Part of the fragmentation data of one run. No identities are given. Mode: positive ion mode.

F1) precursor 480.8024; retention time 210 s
strong (>30%): 89.0593 133.0853 177.1118 479.2484
medium (5-30%): 221.1378 144.0770 166.0888 188.1034 199.1261 210.1183 155.1003 265.1647 243.1536 232.1290 472.2891 87.0414 102.0674 124.0814 131.0680 353.2213 178.1149 134.0876

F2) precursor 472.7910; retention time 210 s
strong (>30%): 133.0855 89.0586 177.1114 155.0994
medium (5-30%): 221.1379 199.1250 124.0799 102.0670 87.0426 243.1507 146.0951 134.0897 80.0548 178.1146 90.0630 131.0696
weak (<5%): 166.0901 117.0897 111.0722 164.1045 168.1067 327.1927

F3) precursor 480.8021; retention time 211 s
strong (>30%): 89.0586 133.0852 177.1118 479.2458
medium (5-30%): 188.1019 221.1390 166.0903 199.1255 144.0772 155.0990 232.1282 243.1513 472.2881 210.1187 265.1638 87.0438 124.0819 254.1416 472.7898 309.1910 480.8079 90.0629

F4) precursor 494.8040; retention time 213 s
strong (>30%): 133.0852 89.0585 177.1132
medium (5-30%): 155.0984 199.1261 221.1371 102.0674 124.0809 87.0435 80.0540 90.0630 134.0890 146.0927 265.1646 243.1482 175.0959 117.0899
weak (<5%): 483.7824 107.0706 178.1132 131.0713 188.0999

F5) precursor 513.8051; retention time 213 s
strong (>30%): 89.0585 505.2913 133.0847 513.8049 505.7983 188.1032 177.1116 232.1283 254.1439
medium (5-30%): 210.1186 502.8157 166.0882 276.1560 503.3157 221.1386 506.2979 144.0757 494.3104 199.1241 461.2616 298.1690 131.0689

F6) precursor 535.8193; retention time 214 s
strong (>30%): 527.3063 89.0584 133.0848 177.1115 527.8065 535.8168 524.8272 188.1028 166.0900 525.3325 254.1433 210.1158
medium (5-30%): 144.0768 528.3116 221.1401 534.2645 309.1930 298.1672 232.1268 175.0946 265.1644 276.1605

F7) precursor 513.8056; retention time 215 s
strong (>30%): 89.0588 133.0853 177.1117 505.2932
medium (5-30%): 155.0984 199.1271 221.1381 210.1161 124.0819 87.0430 188.1026 243.1523 505.7901 144.0745 502.8206 131.0695 254.1441 166.0903 265.1641 175.0937 178.1167 117.0902

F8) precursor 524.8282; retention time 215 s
strong (>30%): 89.0586 133.0853 177.1121 523.2775
medium (5-30%): 221.1383 188.1044 232.1275 166.0889 199.1258 243.1523 265.1640 524.8305 144.0772 210.1154 87.0449 327.2018 230.1551 155.0983 516.8232 134.0921 254.1387 90.0632

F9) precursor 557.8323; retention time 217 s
strong (>30%): 133.0850 549.3193 89.0586 557.8330 177.1122 549.8195 221.1376
medium (5-30%): 547.3423 546.8395 188.1035 144.0781 232.1289 254.1436 550.3198 298.1686 210.1161 555.3601 166.0882 309.1959 276.1550 320.1852 556.2737

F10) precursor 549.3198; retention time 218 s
strong (>30%): 89.0587 133.0847 177.1119
medium (5-30%): 188.1038 221.1382 166.0903 210.1178 232.1315 254.1428 199.1251 549.3182 243.1556 144.0784 87.0422 175.0961 546.8408 276.1561 80.0536 134.0913 547.3521 155.1003 131.0682

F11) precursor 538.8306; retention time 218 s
strong (>30%): 133.0855 89.0586 177.1109
medium (5-30%): 221.1389 155.0993 199.1234 102.0684 124.0790 80.0535 243.1515 87.0429 265.1666 168.1071 188.1013 178.1164 175.0974
weak (<5%): 535.7909 212.1268 107.0719 134.0895 371.2310

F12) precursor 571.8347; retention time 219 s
strong (>30%): 133.0851 89.0586 177.1114 188.1017
medium (5-30%): 166.0911 144.0762 221.1367 232.1293 87.0449 210.1168 254.1400 571.8320 155.0980 568.8535 199.1222 243.1496 276.1571 117.0901 222.1383 569.3184 569.3665 265.1613

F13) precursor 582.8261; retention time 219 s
strong (>30%): 582.8256 579.8426
medium (5-30%): 571.3320 580.3464 89.0586 133.0853 177.1115 571.8378 188.1046 580.8458 232.1296 254.1440 210.1154 144.0745 298.1684 276.1552
weak (<5%): 193.0500 265.1647 572.3285 134.0884 579.3151 221.1404

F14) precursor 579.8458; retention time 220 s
strong (>30%): 579.8437 571.3320 133.0852 89.0590 571.8309 177.1116
medium (5-30%): 568.8596 569.3570 232.1300 254.1454 166.0901 577.8677 210.1153 577.3701 572.3360 144.0769 221.1390 188.1014 560.3395 298.1693 131.0716 569.8544

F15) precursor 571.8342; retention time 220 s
strong (>30%): 133.0851 89.0584 177.1109
medium (5-30%): 221.1385 188.1024 166.0899 210.1163 232.1289 144.0739 199.1237 254.1417 87.0418 569.3600 569.3090 124.0790 131.0684 283.1731 568.8658 309.1913 155.1008 265.1589 243.1536

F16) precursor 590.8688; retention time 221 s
strong (>30%): 89.0592 133.0853 589.3135 177.1123
medium (5-30%): 221.1372 590.8706 166.0899 144.0776 243.1513 210.1161 276.1557 188.1042 87.0415 232.1285 254.1378 265.1638 199.1275 582.3599 131.0672 175.0989 587.3459 117.0930

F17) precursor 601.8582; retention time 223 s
strong (>30%): 133.0852 89.0585 177.1114 221.1388 601.8564
medium (5-30%): 265.1655 593.3456 155.0992 124.0799 243.1522 102.0668 188.1037 599.3782 87.0423 593.8430 591.3741 199.1250 134.0872 103.0382 232.1289 90.0626 287.1762

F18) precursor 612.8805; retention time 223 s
strong (>30%): 133.0853 89.0585 177.1105 611.3281
medium (5-30%): 221.1371 188.1024 254.1418 612.8860 166.0896 131.0695 199.1251 243.1492 232.1304 178.1141 295.6901 87.0435 124.0790 265.1627 609.8522 239.1490
weak (<5%): 604.8851 210.1151

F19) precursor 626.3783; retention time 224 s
strong (>30%): 623.0328 89.0585
medium (5-30%): 133.0843 624.0328 177.1111 221.1371 624.3757 199.1248 623.8699 243.1501 124.0802 144.0770 541.0076 615.3608 623.3353 87.0433
weak (<5%): 622.0307 80.0556 131.0703 394.9749 102.0669 615.8660

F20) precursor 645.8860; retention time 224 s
strong (>30%): 645.8836 133.0853 177.1131 89.0598 637.3729
medium (5-30%): 643.4116 637.8781 634.8947 643.9141 635.3936 644.0176 166.0886 254.1441 232.1296 221.1396 276.1594 638.3691 144.0750 210.1152 298.1705 635.8975 644.3044

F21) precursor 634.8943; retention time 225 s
strong (>30%): 89.0586 177.1106 133.0863 633.3369 221.1377
medium (5-30%): 634.8975 210.1175 166.0881 254.1431 134.0891 265.1672 87.0446 131.0696 124.0808 144.0762 626.3847 188.1095 80.0538 102.0674 232.1306 117.0882 276.1619

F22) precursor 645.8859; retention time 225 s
strong (>30%): 645.8871 89.0586 133.0850 637.3693 643.4060 634.8945 635.3992 177.1115 643.9104
medium (5-30%): 637.8741 188.1019 635.9010 221.1412 644.0092 298.1674 276.1640 124.0784 144.0780 254.1392 626.3801 309.1949 243.1496

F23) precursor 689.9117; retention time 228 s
strong (>30%): 689.9136 687.4376 89.0588 133.0849 678.9226 687.9346 177.1120
medium (5-30%): 681.8942 682.4048 681.4016 679.9281 87.0414 679.4169 166.0915 687.2673 687.3806 266.1671 117.0904 378.2137 254.1362 296.1878 144.0772

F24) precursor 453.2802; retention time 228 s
strong (>30%): 133.0857 89.0586 177.1103 207.0894 221.1394 166.0904 146.0936 80.0531 144.0778
medium (5-30%): 188.1046 124.0819 175.0956 87.0425 199.1281 254.1415 155.0994 243.1502 102.0678 437.2337 210.1121 131.0713 265.1409

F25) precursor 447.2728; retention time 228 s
strong (>30%): 133.0850 89.0582 177.1131 155.0989
medium (5-30%): 102.0662 124.0807 146.0922 199.1263 221.1365 80.0547 111.0738 168.1064 254.1463 190.1214 134.0860 131.0683 188.1064 232.1315 87.0440
weak (<5%): 166.0918 265.1635 173.0779

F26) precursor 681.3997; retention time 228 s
strong (>30%): 133.0849 89.0585 177.1109 678.9142
medium (5-30%): 232.1299 221.1395 677.8696 679.4158 166.0902 144.0793 210.1134 254.1429 188.1025 681.3972 87.0420 124.0802 276.1597 353.2186 283.1789 678.3708 131.0729 371.2304

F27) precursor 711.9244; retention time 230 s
strong (>30%): 711.9244 133.0843 709.4475 709.9492 89.0576 703.4169 221.1374
medium (5-30%): 703.9171 177.1115 700.9337 144.0753 701.4467 265.1657 276.1554 284.1519 375.2087 166.0932 178.1150 331.1714 569.3224 702.4341 709.3787

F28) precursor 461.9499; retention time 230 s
strong (>30%): 133.0848 89.0583 177.1101 102.0663 80.0536
medium (5-30%): 155.0986 124.0802 199.1232 243.1558 221.1382 168.1090 111.0717 188.1039 166.0930 90.0626 265.1644 461.9433 164.1121 134.0878 460.2849 207.1218 460.2046

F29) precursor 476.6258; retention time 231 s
strong (>30%): 133.0845 89.0585 177.1117 124.0797 155.0989 102.0673
medium (5-30%): 221.1374 199.1229 80.0541 168.1053 87.0441 146.0932 337.1270 111.0709 232.1270 166.0916 144.0770 178.1136 175.0941 309.1895 336.1176 134.0885

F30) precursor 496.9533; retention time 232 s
strong (>30%): 133.0844 177.1118 89.0587 188.1042 166.0897 144.0748
medium (5-30%): 102.0670 221.1366 210.1141 124.0796 265.1683 155.0992 199.1227 232.1295 142.0922 221.1162 199.1007 146.0923 463.2487 80.0527 103.0349 254.1431

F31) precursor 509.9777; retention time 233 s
strong (>30%): 133.0852 89.0584 177.1117 188.1021
medium (5-30%): 155.0978 166.0906 221.1387 210.1153 87.0435 124.0796 199.1244 232.1284 265.1592 144.0772 146.0938 111.0726 178.1138 263.1326 131.0749 175.0963 117.0878 90.0611

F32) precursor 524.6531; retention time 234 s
strong (>30%): 133.0852 177.1122 89.0577 166.0929 188.1040 221.1398
medium (5-30%): 232.1274 254.1415 175.0968 146.0947 144.0766 243.1484 276.1522 199.1250 305.1516 243.1176 80.0554 520.6277 298.1674 505.3326 164.1002 240.1156

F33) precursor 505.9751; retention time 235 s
strong (>30%): 133.0849 177.1117 89.0586 155.1001
medium (5-30%): 146.0951 102.0663 124.0814 221.1377 199.1242 87.0433 178.1128 175.0938 134.0898 164.1034 80.0533 265.1611 111.0685 503.5956 243.1565 188.1016 287.1728 219.1204

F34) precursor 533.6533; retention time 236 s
strong (>30%): 89.0588 133.0849 177.1111 124.0810 155.0992
medium (5-30%): 221.1370 199.1246 144.0781 166.0923 210.1183 80.0528 102.0683 188.1036 146.0926 276.1592 288.2506 87.0423 243.1510 232.1280 254.1423 195.0940 107.0685

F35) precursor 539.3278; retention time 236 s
strong (>30%): 89.0584 133.0845 177.1130
medium (5-30%): 166.0918 155.0988 199.1239 146.0934 117.0903 124.0784 102.0671 215.1291 221.1393 276.1546 232.1303 80.0534 210.1166 243.1548 188.1054 265.1476 537.3936 87.0422 90.0620

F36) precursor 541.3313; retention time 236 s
strong (>30%): 133.0853 89.0586 177.1109
medium (5-30%): 221.1395 166.0873 102.0671 155.0996 87.0420 188.1074 199.1252 265.1672 124.0802 144.0779 215.1287 210.1169 254.1386 175.0960 535.6427 103.0396 441.2679 168.1055 90.0620

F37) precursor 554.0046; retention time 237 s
strong (>30%): 133.0851 89.0581 177.1120 221.1379
medium (5-30%): 131.0686 166.0908 144.0748 210.1098 549.9810 168.1035 254.1483 117.0882 188.1041 102.0678 232.1302 548.3282 280.1699 125.0808 298.1711 134.0901 309.1901 124.0819

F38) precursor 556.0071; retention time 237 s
strong (>30%): 133.0849 89.0585 177.1121
medium (5-30%): 221.1364 166.0898 124.0804 188.1040 199.1257 232.1297 155.0960 144.0786 265.1622 80.0530 215.1253 309.1805 210.1179 217.1055 254.1454 102.0670 113.0591 134.0910 219.1301

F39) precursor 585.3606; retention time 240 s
strong (>30%): 133.0848 89.0585 177.1118
medium (5-30%): 199.1248 124.0800 155.1004 188.1048 232.1330 221.1384 102.0681 166.0930 243.1505 134.0886 131.0676 569.3201 265.1630 219.1173 117.0890 298.1670 353.2108 577.6810 283.1703

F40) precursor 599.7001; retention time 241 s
strong (>30%): 89.0594 133.0852 177.1132 221.1362 188.1039
medium (5-30%): 199.1276 124.0805 166.0891 87.0410 210.1172 155.1014 276.1558 102.0685 283.1443 168.1045 252.1665 144.0730 597.0537 243.1530 303.1743 111.0745 265.1629

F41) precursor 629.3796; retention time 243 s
strong (>30%): 133.0842 177.1142 89.0587 265.1646 144.0746 166.0880 188.1013 221.1400 210.1162 199.1266 287.1656 232.1320 623.3719
medium (5-30%): 155.1003 222.1345 622.3848 627.7373 243.1459 124.0809 629.3781 215.1262 619.0659

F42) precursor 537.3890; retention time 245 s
strong (>30%): 537.3833
medium (5-30%): 535.2720 177.1145 89.0580 155.1080 337.2511 237.1085 336.1177 226.1762 93.0694 168.9992 501.3461 520.3844 232.1214 506.2898 124.0807 199.1417 255.1743 329.7054 84.0823 129.0953 229.1570

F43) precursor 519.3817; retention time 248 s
strong (>30%): 519.3800 102.0671 89.0586 177.1105
medium (5-30%): 221.1363 124.0812 117.0913 199.1261 133.0825 243.1494 175.0913 265.1657 336.1138 472.0439 287.1483 255.1722 517.3464 517.3953 146.0937 350.4052 504.3741 301.1725

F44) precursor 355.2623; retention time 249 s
strong (>30%): 355.2666
medium (5-30%): 147.1205 241.2074 171.1115 130.0782 324.2180 185.1342 199.1452 353.1987 243.2193 247.1688 136.0794 158.1068 107.0858 135.0408 225.0638 337.2030 159.1214 213.1634 167.1039 173.1292 210.1292

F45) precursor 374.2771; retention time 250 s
strong (>30%): 355.2615
medium (5-30%): 374.2770 356.2629 199.1489 213.1649 261.1848 163.1522 255.2096 133.1011 160.1187
weak (<5%): 248.1761 173.1303 338.2574 184.1231 262.1859 167.0877 181.1248 357.2636 372.2782 211.1428 143.0867 187.1457

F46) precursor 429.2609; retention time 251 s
strong (>30%): 429.2627
medium (5-30%): 427.2588 427.2266 123.0795
weak (<5%): 107.0838 374.2792 255.2214 147.1414 324.1649 401.2554 412.1787 357.1181 120.0940 415.2845 234.0915 149.1063 195.1341 201.1595 210.1094 235.0644 270.1949 283.1837

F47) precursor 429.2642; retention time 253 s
strong (>30%): 429.2612 427.2454
medium (5-30%): 427.1944 410.8426 205.0697 255.2133 293.2340 383.1811 382.7149 422.2237 305.2774 414.3302 208.1316 391.1994 100.0205 196.0327 147.1199 365.0833 368.1709 426.7299
weak (<5%): 110.0587 227.0508

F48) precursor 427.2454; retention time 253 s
strong (>30%): 427.2438
medium (5-30%): 425.1893 356.2730 397.7004 425.7407 223.0967 244.1889 267.0691 355.2674 133.0856 424.3131 425.3017 117.0698 118.0905 337.2401 409.2801 144.0901 213.1620 120.0757 161.1339 219.0275 291.1469

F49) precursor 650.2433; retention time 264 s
strong (>30%): 336.1233 89.0586
medium (5-30%): 337.1232 320.0949 133.0837 648.4070 439.5202 279.8194 292.0961 177.1083 306.1543 336.4007 321.0947 210.1015 623.0168 327.1151 177.0921 188.1037 275.0984 332.9457 190.1243 336.9488

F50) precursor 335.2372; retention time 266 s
strong (>30%): 317.2232 209.1295 279.2327 320.0900 253.1554 292.0969 227.1404 307.0781 306.1860 304.1006
medium (5-30%): 234.0880 319.0799 330.1265 167.0857 278.0857 305.1037 306.0734 224.1668 241.1866 161.0928 261.2275 322.1062

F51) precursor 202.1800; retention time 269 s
strong (>30%): 202.1777 174.1836
medium (5-30%): 184.1713 156.1777 175.1858
weak (<5%): 184.1483 181.0865 115.9583 74.9773

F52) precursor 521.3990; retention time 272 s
strong (>30%): 521.3925 519.3181 485.3745 503.3789
medium (5-30%): 336.1290 504.3880 130.0866 133.0846 147.1112 519.3902 211.1055 502.3619 239.1834 310.2087 503.2944 162.1400 447.2991 145.0994 210.1134 213.1615 285.1830 448.2070

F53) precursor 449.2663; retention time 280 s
strong (>30%): 449.2692 447.2664
medium (5-30%): 137.0486 431.2559 153.0394 81.0368 154.0214 265.1854 446.9156 172.9391 241.1250 229.1046 133.0635 173.1152 285.1805 309.2501 138.0530 379.1681 137.0997 342.1364 153.9977 236.1497

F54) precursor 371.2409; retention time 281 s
strong (>30%): 353.2475 241.1652 342.1286 348.9987 197.1281 225.1639 255.1782 354.2565 369.1910 201.1613
medium (5-30%): 237.1466 253.1927 193.1296 215.1783 332.1644 243.1450 351.2272 107.0886 264.1047 265.1970 247.9316 121.1070

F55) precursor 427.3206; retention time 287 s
strong (>30%): 355.2660 373.2737
medium (5-30%): 356.2612 195.1432 357.2745 173.1334 242.2057 374.2706 245.1496 239.1811 254.2039 391.2725 319.2391 337.2509 407.3217 376.2083 89.0641 107.0879 227.1387 201.1669 254.8839
weak (<5%): 213.1730

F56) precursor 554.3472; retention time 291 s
strong (>30%): 554.3495
medium (5-30%): 309.2593 536.3405 518.3206 373.2688 310.2671 182.0825 552.3303 165.0516 261.1193 171.1160 133.0877 203.1846 345.1487 537.3235 261.1766 551.1796 259.1732 231.1349 291.2272 391.2661 214.1707

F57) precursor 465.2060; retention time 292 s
strong (>30%): 465.2099
medium (5-30%): 405.1882 347.1852 279.8253 266.1800 147.1173 448.3029 443.0227 137.1014 317.2173 193.1300 242.0328 91.0542 185.1329 413.3081 203.1404 169.1206 215.1083 255.1053 289.1542 305.2515 179.9665

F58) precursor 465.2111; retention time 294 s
strong (>30%): 465.2111
medium (5-30%): 121.0999 145.0990 405.1976 430.2924 327.1753 175.1171 84.0802 119.0829 217.1257 80.0561 352.2076 152.0671 406.1939 176.9701 263.1708 278.1687 407.2113
weak (<5%): 157.0786 164.1186 205.1543 345.1664

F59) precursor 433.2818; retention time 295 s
strong (>30%): 137.0459 433.2801
medium (5-30%): 139.0486 138.0450 415.2630 137.1316 266.1673 415.3185 431.2688
weak (<5%): 355.2854 237.1513 371.2188 414.3019 299.2425 127.1126 253.1885 132.0907 426.1477 372.2447 163.1460 159.1147 209.0614

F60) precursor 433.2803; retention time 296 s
strong (>30%): 433.2799 137.0456
medium (5-30%): 279.2224 415.2658 138.0506 414.3014 119.0858 394.1314 159.0783 110.1068
weak (<5%): 97.0631 227.1790 416.2770 417.2890 428.0873 260.2416 80.0524 323.8076 196.1252 241.1984 165.0705 164.1176

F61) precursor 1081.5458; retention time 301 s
strong (>30%): 163.0590 325.1152 433.3326 415.3242 595.3773 289.2142 434.3337 336.1196 127.0382
medium (5-30%): 145.0488 416.3286 326.1154 271.2077 264.3136 757.4395 283.2444 768.3741 435.3362 451.2606 205.0706 433.1497 487.1736

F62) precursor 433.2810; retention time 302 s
strong (>30%): 431.2618 137.0452 433.2809
medium (5-30%): 415.2702 430.1358 133.0658 413.3040 138.0477 139.0521
weak (<5%): 416.2759

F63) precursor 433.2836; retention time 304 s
strong (>30%): 137.0443 433.2805
medium (5-30%): 415.2713 431.2700 138.0463 430.1374 119.0326 297.2438 412.1216 139.0500 407.1203
weak (<5%): 121.0407 125.0984 255.2031 273.2209 97.0995 135.1147 279.2274 431.3180 413.3055 177.1546 80.0647

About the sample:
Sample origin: Homo sapiens
Acquired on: maXis
Study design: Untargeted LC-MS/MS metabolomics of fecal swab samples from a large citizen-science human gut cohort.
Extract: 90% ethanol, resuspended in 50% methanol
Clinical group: unhealthy (not otherwise specified)
Material: feces
Study: AmericanGut3K dataset
Tags: Fecal
